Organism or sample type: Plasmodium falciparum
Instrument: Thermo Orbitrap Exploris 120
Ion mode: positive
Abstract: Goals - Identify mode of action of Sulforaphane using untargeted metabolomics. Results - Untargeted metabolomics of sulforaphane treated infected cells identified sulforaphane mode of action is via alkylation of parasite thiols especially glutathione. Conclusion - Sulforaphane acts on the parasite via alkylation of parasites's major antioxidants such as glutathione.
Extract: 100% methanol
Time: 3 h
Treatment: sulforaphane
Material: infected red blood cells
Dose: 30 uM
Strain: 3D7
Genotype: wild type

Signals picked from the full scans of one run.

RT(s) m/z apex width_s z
1106 192.888 6.1e5 16 -
1106 84.510 6.0e5 16 -
1106 811.669 5.5e5 39 1
1106 810.601 5.1e5 29 1
1106 617.180 4.0e5 25 -
1106 502.711 3.8e5 13 -
1106 703.575 3.4e5 14 -
1106 636.556 3.0e5 28 -
1106 971.673 2.8e5 30 -
1106 461.856 2.6e5 11 -
1106 802.688 2.5e5 51 -
1106 84.622 2.3e5 29 -
1107 231.124 3.5e5 12 -
1108 90.091 2.3e6 16 -
1108 788.671 8.3e5 65 -
1108 660.557 2.5e5 16 -
1109 671.724 2.7e5 10 -
1110 278.211 2.4e5 51 -
1111 787.605 1.2e6 39 -
1111 87.625 3.6e5 53 -
1111 789.676 2.5e5 51 -
1111 90.634 2.3e5 14 -
1112 178.035 2.7e5 73 -
1112 122.081 2.4e5 56 -
1113 612.557 3.0e5 32 -
1113 74.060 2.5e5 16 -
1114 764.607 2.7e5 34 -
1115 83.060 3.4e5 34 -
1115 999.705 2.8e5 31 1
1116 790.623 1.2e6 54 -
1116 763.605 9.1e5 67 -
1116 775.605 4.9e5 47 -
1117 787.669 1.6e6 77 -
1117 168.069 2.9e5 9 -
1118 90.091 2.3e6 27 -
1118 225.196 2.1e6 23 1
1118 162.149 2.0e6 23 1
1118 88.076 1.2e6 25 -
1118 679.481 4.5e5 5 -
1118 194.084 3.6e5 18 -
